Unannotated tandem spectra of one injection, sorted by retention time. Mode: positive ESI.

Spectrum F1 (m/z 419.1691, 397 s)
Masse 109.065, Int. 70
Masse 145.102, Int. 72
Masse 173.097, Int. 71
Masse 209.133, Int. 76
Masse 211.113, Int. 70
Masse 225.129, Int. 77
Masse 229.124, Int. 71
Masse 239.109, Int. 72
Masse 239.144, Int. 67
Masse 241.124, Int. 71
Masse 267.139, Int. 96
Masse 281.118, Int. 67
Masse 281.154, Int. 81
Masse 309.150, Int. 86
Masse 313.145, Int. 143
Masse 323.128, Int. 68
Masse 327.124, Int. 68
Masse 341.140, Int. 96
Masse 341.177, Int. 76
Masse 355.155, Int. 95
Masse 355.192, Int. 100
Masse 359.152, Int. 84
Masse 373.205, Int. 69
Masse 383.189, Int. 85
Masse 387.147, Int. 98
Masse 401.153, Int. 150
Masse 401.201, Int. 87
Masse 419.171, Int. 999

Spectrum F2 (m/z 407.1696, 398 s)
Masse 107.086, Int. 133
Masse 157.101, Int. 120
Masse 171.117, Int. 149
Masse 213.127, Int. 144
Masse 227.107, Int. 124
Masse 241.123, Int. 198
Masse 255.139, Int. 152
Masse 269.117, Int. 191
Masse 269.154, Int. 143
Masse 283.132, Int. 211
Masse 287.128, Int. 120
Masse 297.112, Int. 155
Masse 297.148, Int. 133
Masse 301.143, Int. 266
Masse 311.127, Int. 197
Masse 315.159, Int. 141
Masse 325.143, Int. 140
Masse 329.138, Int. 257
Masse 343.158, Int. 226
Masse 343.191, Int. 200
Masse 347.151, Int. 144
Masse 361.165, Int. 169
Masse 371.148, Int. 156
Masse 371.187, Int. 135
Masse 375.144, Int. 202
Masse 389.154, Int. 257
Masse 389.205, Int. 205
Masse 407.169, Int. 999

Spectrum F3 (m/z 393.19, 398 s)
Masse 173.096, Int. 424
Masse 183.116, Int. 421
Masse 199.112, Int. 344
Masse 227.107, Int. 538
Masse 241.123, Int. 509
Masse 243.139, Int. 354
Masse 255.102, Int. 400
Masse 255.138, Int. 477
Masse 269.152, Int. 451
Masse 283.132, Int. 386
Masse 287.128, Int. 391
Masse 287.163, Int. 478
Masse 297.111, Int. 358
Masse 297.148, Int. 422
Masse 301.143, Int. 412
Masse 311.164, Int. 399
Masse 315.122, Int. 603
Masse 315.159, Int. 510
Masse 329.138, Int. 371
Masse 329.174, Int. 644
Masse 333.134, Int. 374
Masse 343.118, Int. 337
Masse 343.156, Int. 358
Masse 357.170, Int. 564
Masse 361.125, Int. 370
Masse 375.143, Int. 382
Masse 375.183, Int. 999
Masse 393.193, Int. 653

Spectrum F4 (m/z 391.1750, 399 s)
Masse 143.086, Int. 87
Masse 149.023, Int. 999
Masse 157.101, Int. 125
Masse 167.034, Int. 127
Masse 173.096, Int. 85
Masse 225.091, Int. 86
Masse 225.127, Int. 125
Masse 253.122, Int. 136
Masse 267.138, Int. 141
Masse 271.133, Int. 102
Masse 281.118, Int. 93
Masse 281.154, Int. 92
Masse 283.169, Int. 126
Masse 285.114, Int. 98
Masse 285.148, Int. 119
Masse 295.132, Int. 115
Masse 299.129, Int. 106
Masse 299.164, Int. 121
Masse 313.107, Int. 95
Masse 313.143, Int. 241
Masse 327.160, Int. 196
Masse 331.155, Int. 146
Masse 341.139, Int. 106
Masse 345.170, Int. 165
Masse 355.154, Int. 106
Masse 359.149, Int. 106
Masse 373.166, Int. 301
Masse 391.175, Int. 647

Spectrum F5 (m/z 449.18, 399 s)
Masse 107.085, Int. 586
Masse 109.065, Int. 592
Masse 119.086, Int. 520
Masse 121.065, Int. 514
Masse 147.081, Int. 317
Masse 161.096, Int. 492
Masse 177.091, Int. 465
Masse 211.112, Int. 537
Masse 237.128, Int. 568
Masse 243.101, Int. 460
Masse 251.107, Int. 487
Masse 283.132, Int. 650
Masse 297.147, Int. 421
Masse 311.127, Int. 557
Masse 325.144, Int. 514
Masse 339.122, Int. 550
Masse 343.155, Int. 554
Masse 353.138, Int. 696
Masse 353.176, Int. 465
Masse 367.153, Int. 621
Masse 367.191, Int. 645
Masse 371.149, Int. 809
Masse 385.164, Int. 510
Masse 385.203, Int. 643
Masse 403.175, Int. 665
Masse 413.198, Int. 531
Masse 431.160, Int. 999
Masse 447.347, Int. 513

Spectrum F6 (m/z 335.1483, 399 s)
Masse 145.101, Int. 227
Masse 157.101, Int. 269
Masse 159.081, Int. 212
Masse 159.117, Int. 291
Masse 161.096, Int. 195
Masse 171.117, Int. 259
Masse 173.096, Int. 263
Masse 173.132, Int. 197
Masse 183.117, Int. 231
Masse 185.133, Int. 247
Masse 187.112, Int. 353
Masse 201.127, Int. 231
Masse 215.107, Int. 414
Masse 215.143, Int. 206
Masse 229.122, Int. 429
Masse 243.137, Int. 365
Masse 257.118, Int. 377
Masse 257.154, Int. 225
Masse 271.133, Int. 406
Masse 271.168, Int. 410
Masse 275.125, Int. 200
Masse 289.144, Int. 501
Masse 289.180, Int. 253
Masse 299.164, Int. 314
Masse 303.125, Int. 200
Masse 317.138, Int. 580
Masse 317.175, Int. 469
Masse 335.148, Int. 999

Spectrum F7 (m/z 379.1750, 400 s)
Masse 171.117, Int. 224
Masse 199.112, Int. 199
Masse 213.091, Int. 218
Masse 213.127, Int. 244
Masse 215.107, Int. 225
Masse 227.106, Int. 264
Masse 241.122, Int. 265
Masse 255.138, Int. 371
Masse 259.133, Int. 226
Masse 269.153, Int. 266
Masse 273.112, Int. 201
Masse 273.148, Int. 318
Masse 283.132, Int. 214
Masse 287.128, Int. 220
Masse 287.164, Int. 204
Masse 297.148, Int. 203
Masse 301.143, Int. 349
Masse 315.158, Int. 407
Masse 319.154, Int. 259
Masse 329.138, Int. 217
Masse 333.133, Int. 196
Masse 333.170, Int. 344
Masse 343.154, Int. 306
Masse 347.114, Int. 204
Masse 347.150, Int. 263
Masse 361.126, Int. 235
Masse 361.165, Int. 582
Masse 379.176, Int. 999

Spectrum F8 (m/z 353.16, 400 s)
Masse 119.085, Int. 483
Masse 145.101, Int. 638
Masse 157.101, Int. 465
Masse 159.117, Int. 548
Masse 173.096, Int. 735
Masse 187.112, Int. 748
Masse 191.106, Int. 493
Masse 201.090, Int. 517
Masse 201.128, Int. 557
Masse 215.107, Int. 796
Masse 229.123, Int. 699
Masse 233.117, Int. 580
Masse 243.101, Int. 569
Masse 243.138, Int. 530
Masse 247.132, Int. 735
Masse 257.118, Int. 679
Masse 261.112, Int. 493
Masse 261.149, Int. 605
Masse 275.128, Int. 981
Masse 289.143, Int. 976
Masse 293.139, Int. 522
Masse 303.123, Int. 537
Masse 307.154, Int. 736
Masse 317.137, Int. 573
Masse 317.175, Int. 584
Masse 321.131, Int. 590
Masse 335.149, Int. 862
Masse 353.158, Int. 999

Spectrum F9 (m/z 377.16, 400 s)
Masse 145.101, Int. 124
Masse 157.101, Int. 145
Masse 183.118, Int. 148
Masse 211.112, Int. 151
Masse 225.128, Int. 146
Masse 229.122, Int. 154
Masse 239.108, Int. 132
Masse 239.144, Int. 114
Masse 243.138, Int. 123
Masse 253.122, Int. 161
Masse 257.117, Int. 136
Masse 267.138, Int. 130
Masse 271.133, Int. 185
Masse 285.148, Int. 173
Masse 295.169, Int. 123
Masse 299.128, Int. 175
Masse 299.164, Int. 144
Masse 313.143, Int. 208
Masse 313.180, Int. 161
Masse 317.138, Int. 131
Masse 331.153, Int. 164
Masse 331.191, Int. 114
Masse 341.138, Int. 127
Masse 341.175, Int. 116
Masse 345.135, Int. 148
Masse 359.148, Int. 218
Masse 359.185, Int. 202
Masse 377.159, Int. 999

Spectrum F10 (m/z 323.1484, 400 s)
Masse 119.086, Int. 345
Masse 145.102, Int. 385
Masse 157.101, Int. 389
Masse 159.117, Int. 543
Masse 161.096, Int. 390
Masse 171.116, Int. 524
Masse 173.133, Int. 327
Masse 175.076, Int. 315
Masse 175.112, Int. 505
Masse 189.091, Int. 350
Masse 199.112, Int. 470
Masse 203.070, Int. 322
Masse 203.106, Int. 674
Masse 217.122, Int. 732
Masse 227.107, Int. 337
Masse 231.102, Int. 374
Masse 231.137, Int. 687
Masse 245.117, Int. 869
Masse 259.133, Int. 680
Masse 259.169, Int. 359
Masse 263.127, Int. 508
Masse 277.143, Int. 634
Masse 287.128, Int. 363
Masse 287.164, Int. 503
Masse 291.120, Int. 433
Masse 305.138, Int. 926
Masse 305.174, Int. 416
Masse 323.149, Int. 999

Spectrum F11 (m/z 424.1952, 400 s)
Masse 109.065, Int. 550
Masse 159.117, Int. 470
Masse 171.117, Int. 491
Masse 183.117, Int. 485
Masse 199.111, Int. 675
Masse 201.091, Int. 589
Masse 203.107, Int. 499
Masse 213.091, Int. 616
Masse 227.108, Int. 739
Masse 241.086, Int. 481
Masse 241.123, Int. 734
Masse 243.138, Int. 512
Masse 245.117, Int. 638
Masse 255.102, Int. 666
Masse 259.133, Int. 492
Masse 269.117, Int. 643
Masse 287.127, Int. 714
Masse 297.112, Int. 477
Masse 301.143, Int. 832
Masse 315.121, Int. 503
Masse 329.139, Int. 744
Masse 333.134, Int. 522
Masse 347.150, Int. 999
Masse 361.166, Int. 547
Masse 375.145, Int. 525
Masse 389.159, Int. 576
Masse 393.158, Int. 664
Masse 407.169, Int. 606

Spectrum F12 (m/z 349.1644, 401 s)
Masse 145.101, Int. 199
Masse 159.117, Int. 235
Masse 171.117, Int. 276
Masse 173.096, Int. 211
Masse 183.117, Int. 233
Masse 187.111, Int. 245
Masse 189.091, Int. 231
Masse 197.133, Int. 235
Masse 199.112, Int. 235
Masse 201.091, Int. 230
Masse 211.112, Int. 248
Masse 215.107, Int. 271
Masse 225.128, Int. 280
Masse 229.122, Int. 280
Masse 243.100, Int. 218
Masse 243.139, Int. 396
Masse 253.122, Int. 196
Masse 257.117, Int. 210
Masse 257.154, Int. 310
Masse 271.133, Int. 397
Masse 285.148, Int. 550
Masse 289.142, Int. 227
Masse 303.158, Int. 606
Masse 313.143, Int. 308
Masse 317.140, Int. 195
Masse 331.154, Int. 647
Masse 331.190, Int. 220
Masse 349.165, Int. 999

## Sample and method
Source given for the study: environmental samples
MS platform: Q Exactive
Sample: latitude and longitude as deposited: 34.85 N, 121.59 W; extract: PPL solid-phase extraction, methanol elution; material: seawater dissolved organic matter; method: C18 reverse phase, positive ESI, Q Exactive
Study: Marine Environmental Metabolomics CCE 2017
